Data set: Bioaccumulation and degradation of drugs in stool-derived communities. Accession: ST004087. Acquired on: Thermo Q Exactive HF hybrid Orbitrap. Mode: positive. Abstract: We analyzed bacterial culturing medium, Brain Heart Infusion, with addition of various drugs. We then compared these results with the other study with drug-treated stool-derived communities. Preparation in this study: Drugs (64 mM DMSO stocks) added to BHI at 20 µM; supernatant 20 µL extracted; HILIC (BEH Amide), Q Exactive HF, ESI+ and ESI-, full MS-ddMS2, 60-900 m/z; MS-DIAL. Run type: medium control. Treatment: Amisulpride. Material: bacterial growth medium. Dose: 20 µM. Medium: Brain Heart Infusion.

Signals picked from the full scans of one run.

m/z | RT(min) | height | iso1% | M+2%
258.0736 | 0.96 | 6.8e5 | - | -
175.1230 | 0.96 | 5.8e5 | - | -
248.1127 | 0.96 | 5.0e5 | - | -
167.0817 | 0.96 | 4.1e5 | - | -
268.1179 | 0.96 | 4.1e5 | - | -
190.1074 | 0.97 | 1.7e6 | - | -
244.1528 | 0.97 | 1.0e6 | - | -
315.0641 | 0.97 | 1.0e6 | - | -
202.1075 | 0.97 | 8.9e5 | - | -
270.0953 | 0.97 | 5.2e5 | - | -
515.1802 | 0.97 | 1.2e6 | - | -
249.1233 | 0.97 | 8.8e5 | - | -
283.1090 | 0.97 | 7.1e5 | - | -
146.0812 | 0.97 | 6.1e5 | - | -
128.0708 | 0.97 | 5.3e5 | - | -
370.3027 | 0.98 | 3.6e6 | - | -
341.1405 | 0.98 | 1.1e6 | - | -
231.9904 | 0.98 | 9.9e5 | - | -
265.0005 | 0.98 | 9.3e5 | - | -
355.1562 | 0.98 | 9.2e5 | - | -
196.0065 | 0.98 | 8.1e5 | - | -
60.5369 | 0.98 | 6.7e5 | - | -
455.1231 | 0.99 | 9.5e5 | - | -
144.1019 | 0.99 | 8.4e5 | - | -
133.0319 | 0.99 | 4.5e5 | - | -
151.0424 | 0.99 | 4.1e5 | - | -
197.1285 | 0.99 | 2.1e6 | - | -
154.9902 | 0.99 | 1.8e6 | - | -
280.1058 | 0.99 | 1.8e6 | - | -
87.1002 | 0.99 | 7.0e5 | - | -
202.1227 | 0.99 | 6.8e5 | - | -
273.0170 | 0.99 | 4.0e5 | - | -
255.0062 | 1.00 | 4.8e6 | 13 | 13
370.3163 | 1.00 | 4.2e6 | - | -
92.7943 | 1.00 | 3.8e6 | - | -
213.9797 | 1.00 | 3.7e6 | - | -
356.2175 | 1.00 | 3.2e6 | 25 | -
92.7962 | 1.00 | 2.6e6 | - | -
113.9639 | 1.00 | 2.4e6 | - | -
357.0386 | 1.00 | 2.2e6 | - | -
371.0532 | 1.00 | 1.9e6 | - | -
278.1829 | 1.00 | 1.7e6 | - | -
505.2740 | 1.00 | 1.1e6 | - | -
93.0426 | 1.00 | 1.1e6 | - | -
291.9940 | 1.00 | 8.0e5 | - | -
174.0762 | 1.00 | 7.9e5 | - | -
378.2008 | 1.00 | 6.9e5 | - | -
413.1124 | 1.00 | 6.3e5 | - | -
483.2921 | 1.00 | 5.9e5 | - | -
345.0385 | 1.00 | 5.2e5 | - | -
254.1499 | 1.00 | 3.7e5 | - | -
370.2306 | 1.01 | 2.6e6 | - | -
118.0653 | 1.01 | 2.2e6 | - | -
398.0650 | 1.01 | 2.0e6 | - | -
287.2075 | 1.01 | 1.3e6 | - | -
414.0963 | 1.01 | 1.3e6 | - | -
85.0400 | 1.01 | 1.0e6 | - | -
265.1912 | 1.01 | 9.4e5 | - | -
93.0443 | 1.01 | 7.9e5 | - | -
258.1529 | 1.01 | 5.0e5 | - | -
233.0589 | 1.01 | 4.0e5 | - | -
129.1024 | 1.01 | 2.3e6 | - | -
386.0637 | 1.01 | 9.4e5 | - | -
449.2169 | 1.01 | 5.6e5 | - | -
60.5377 | 1.01 | 5.5e5 | - | -
433.2428 | 1.02 | 2.1e6 | 33 | -
157.0972 | 1.02 | 1.2e6 | - | -
300.1916 | 1.02 | 1.0e6 | - | -
345.1656 | 1.02 | 9.4e5 | - | -
205.0643 | 1.02 | 8.4e5 | - | -
269.1498 | 1.02 | 6.2e5 | - | -
265.1177 | 1.02 | 5.8e5 | - | -
141.9834 | 1.02 | 4.7e5 | - | -
169.0794 | 1.03 | 2.4e6 | - | -
298.1163 | 1.03 | 1.6e6 | - | -
144.0656 | 1.03 | 6.0e5 | - | -
285.0169 | 1.03 | 5.1e5 | - | -
92.0373 | 1.03 | 3.8e5 | - | -
352.1844 | 1.03 | 1.9e6 | 18 | -
277.1184 | 1.03 | 1.6e6 | 24 | -
223.1078 | 1.03 | 4.8e5 | - | -
372.0638 | 1.03 | 4.0e5 | - | -
373.2439 | 1.03 | 3.4e5 | - | -
357.1678 | 1.04 | 2.2e6 | - | -
456.3176 | 1.04 | 1.0e6 | - | -
224.1182 | 1.04 | 8.6e5 | - | -
299.1602 | 1.04 | 6.4e5 | - | -
216.1426 | 1.04 | 6.3e5 | - | -
111.0204 | 1.04 | 6.2e5 | - | -
268.0728 | 1.04 | 5.8e5 | - | -
473.2607 | 1.04 | 5.5e5 | - | -
268.1658 | 1.04 | 5.4e5 | - | -
205.0972 | 1.04 | 5.1e5 | - | -
240.1343 | 1.04 | 4.9e5 | - | -
144.1384 | 1.04 | 3.9e5 | - | -
362.1928 | 1.04 | 3.4e5 | - | -
146.1175 | 1.05 | 2.6e6 | - | -
140.0707 | 1.05 | 2.4e6 | - | -
245.1497 | 1.05 | 2.3e6 | 15 | -
449.2372 | 1.05 | 2.1e6 | 21 | -
257.1495 | 1.05 | 1.9e6 | - | -
259.1078 | 1.05 | 1.3e6 | - | -
236.1005 | 1.05 | 1.3e6 | - | -
184.0968 | 1.05 | 1.2e6 | - | -
200.0918 | 1.05 | 1.1e6 | - | -
441.2705 | 1.05 | 8.7e5 | - | -
212.1280 | 1.05 | 8.6e5 | - | -
228.0868 | 1.05 | 8.1e5 | - | -
465.1068 | 1.05 | 7.7e5 | - | -
188.0917 | 1.05 | 7.3e5 | - | -
114.0552 | 1.05 | 7.2e5 | - | -
158.1288 | 1.05 | 6.8e5 | - | -
154.0498 | 1.05 | 5.7e5 | - | -
494.1335 | 1.05 | 5.6e5 | - | -
243.1128 | 1.05 | 5.0e5 | - | -
277.0853 | 1.05 | 4.3e5 | - | -
156.0655 | 1.05 | 3.6e5 | - | -
183.0765 | 1.05 | 3.4e5 | - | -
81.0175 | 1.05 | 3.4e6 | - | -
197.0923 | 1.05 | 3.1e6 | 13 | 14
139.0502 | 1.05 | 1.3e6 | - | -
274.1761 | 1.05 | 6.6e5 | - | -
522.1644 | 1.05 | 5.5e5 | - | -
165.1023 | 1.05 | 5.0e5 | - | -
472.3129 | 1.05 | 4.3e5 | - | -
241.1182 | 1.05 | 4.3e5 | - | -
440.2143 | 1.06 | 1.5e6 | 29 | -
128.1071 | 1.06 | 1.0e6 | - | -
229.0642 | 1.06 | 7.5e5 | - | -
222.0795 | 1.06 | 5.1e5 | - | -
196.0969 | 1.06 | 3.7e5 | - | -
97.0400 | 1.06 | 3.4e5 | - | -
428.2589 | 1.07 | 2.1e6 | - | -
249.0846 | 1.07 | 1.7e6 | - | -
197.0380 | 1.07 | 4.8e5 | - | -
164.1265 | 1.07 | 4.4e5 | - | -
198.0759 | 1.07 | 4.2e5 | - | -
322.0486 | 1.07 | 3.9e6 | 16 | 7
453.1983 | 1.07 | 3.0e6 | 22 | -
186.1237 | 1.07 | 1.9e6 | - | -
507.1177 | 1.07 | 1.8e6 | 19 | -
363.0753 | 1.07 | 9.0e5 | - | -
217.1182 | 1.07 | 5.7e5 | - | -
281.0221 | 1.07 | 4.0e5 | - | -
541.1052 | 1.09 | 5.9e5 | - | -
163.1230 | 1.10 | 3.4e6 | - | -
229.1333 | 1.10 | 3.3e6 | 14 | -
261.0905 | 1.10 | 2.8e6 | 10 | -
460.1806 | 1.10 | 7.7e5 | - | -
283.1290 | 1.10 | 5.3e5 | - | -
139.0867 | 1.10 | 4.8e5 | - | -
185.0710 | 1.10 | 4.2e5 | - | -
438.1986 | 1.10 | 2.2e6 | 23 | -
154.0863 | 1.10 | 1.6e6 | - | -
356.0362 | 1.10 | 6.5e5 | - | -
232.0830 | 1.10 | 6.4e5 | - | -
212.0934 | 1.10 | 6.1e5 | - | -
214.1076 | 1.10 | 5.8e5 | - | -
509.1340 | 1.10 | 5.4e5 | - | -
198.0874 | 1.10 | 5.4e5 | - | -
472.1865 | 1.10 | 4.2e5 | - | -
72.0449 | 1.10 | 4.1e5 | - | -
648.3275 | 1.10 | 4.0e5 | - | -
235.0883 | 1.10 | 3.6e5 | - | -
140.9958 | 1.10 | 3.4e5 | - | -
229.1184 | 1.11 | 4.7e6 | - | -
167.0816 | 1.11 | 4.1e5 | - | -
526.1057 | 1.12 | 6.6e5 | 25 | -
79.0091 | 1.12 | 4.2e5 | - | -
198.1238 | 1.12 | 3.6e6 | 10 | -
105.0662 | 1.12 | 7.2e5 | - | -
492.1178 | 1.12 | 6.8e5 | - | -
151.0808 | 1.12 | 4.3e5 | - | -
184.1160 | 1.12 | 3.6e5 | - | -
324.0643 | 1.13 | 1.2e6 | - | -
176.0918 | 1.13 | 1.0e6 | - | -
248.1133 | 1.13 | 8.2e5 | - | -
230.1218 | 1.13 | 5.0e5 | - | -
250.0590 | 1.13 | 4.2e5 | - | -
269.0930 | 1.13 | 3.4e5 | - | -
116.1072 | 1.14 | 7.9e5 | - | -
98.0604 | 1.14 | 3.6e5 | - | -
281.1069 | 1.14 | 3.6e5 | - | -
158.0813 | 1.14 | 4.7e6 | 9 | -
153.0659 | 1.14 | 2.4e6 | - | -
193.0585 | 1.14 | 1.1e6 | - | -
129.0660 | 1.14 | 9.8e5 | - | -
247.1112 | 1.15 | 3.3e6 | - | -
152.0707 | 1.15 | 1.6e6 | - | -
253.1181 | 1.15 | 9.9e5 | - | -
182.1005 | 1.15 | 9.5e5 | - | -
423.1989 | 1.15 | 8.1e5 | - | -
404.1539 | 1.15 | 7.3e5 | - | -
84.0448 | 1.15 | 7.1e5 | - | -
213.1002 | 1.15 | 7.0e5 | - | -
251.1755 | 1.15 | 6.0e5 | - | -
136.0428 | 1.15 | 5.6e5 | - | -
279.0832 | 1.15 | 4.8e5 | - | -
79.0189 | 1.15 | 4.2e5 | - | -
292.1492 | 1.15 | 3.9e5 | - | -
